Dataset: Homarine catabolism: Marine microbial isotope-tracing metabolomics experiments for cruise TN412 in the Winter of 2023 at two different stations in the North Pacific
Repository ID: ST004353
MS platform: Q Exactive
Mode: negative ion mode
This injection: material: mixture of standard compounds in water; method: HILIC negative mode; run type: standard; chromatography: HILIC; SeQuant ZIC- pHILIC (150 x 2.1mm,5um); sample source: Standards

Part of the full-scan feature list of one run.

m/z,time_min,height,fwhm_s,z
101.982,24.80,4.2e4,13,-
85.039,24.82,2.4e5,61,-
179.045,24.82,6.9e4,11,-
67.001,24.82,6.1e4,12,-
119.048,24.82,4.6e4,19,-
124.039,24.83,1.3e5,58,-
145.040,24.83,6.6e4,13,-
100.984,24.85,4.4e5,10,-
127.014,24.85,2.1e5,13,-
165.041,24.85,1.8e5,66,-
124.014,24.85,1.6e5,62,-
214.081,24.85,1.3e5,10,-
83.000,24.85,1.1e5,22,-
106.016,24.85,8.7e4,11,-
155.035,24.85,4.5e4,17,-
128.034,24.86,2.2e5,62,-
100.998,24.86,1.1e5,28,-
68.997,24.86,6.4e4,16,-
103.014,24.86,5.9e4,32,-
176.065,24.86,5.2e4,25,-
205.159,24.86,5.1e4,12,-
148.014,24.88,7.6e4,52,-
61.037,24.88,6.3e4,13,-
111.038,24.88,6.0e4,16,-
129.055,24.88,6.0e4,26,-
201.041,24.88,3.7e4,11,-
66.034,24.89,6.4e4,16,-
121.014,24.89,4.1e4,5,-
141.030,24.91,4.1e5,63,-
115.014,24.91,2.7e5,65,-
90.018,24.91,1.2e5,16,-
109.014,24.91,8.0e4,22,-
156.056,24.91,6.5e4,12,-
127.998,24.91,3.7e4,8,-
151.033,24.91,3.7e4,6,-
118.040,24.92,4.5e5,16,-
76.003,24.92,4.3e5,63,-
140.965,24.92,3.8e5,13,-
135.019,24.92,3.3e5,61,-
87.008,24.92,3.0e5,66,-
156.942,24.92,2.9e5,20,-
69.016,24.92,2.1e5,60,-
88.003,24.92,1.7e5,21,-
87.027,24.92,6.8e4,19,-
215.009,24.92,5.0e4,8,-
151.070,24.92,4.8e4,11,-
192.052,24.92,4.3e4,6,-
126.055,24.92,4.0e4,8,-
110.024,24.94,4.1e5,65,-
101.034,24.94,2.9e5,60,-
87.019,24.94,2.4e5,63,-
115.050,24.94,1.7e5,64,-
163.025,24.94,5.8e4,10,-
225.063,24.94,5.7e4,6,-
229.073,24.94,5.3e4,6,-
102.027,24.94,4.1e4,15,-
138.019,24.95,9.3e4,65,-
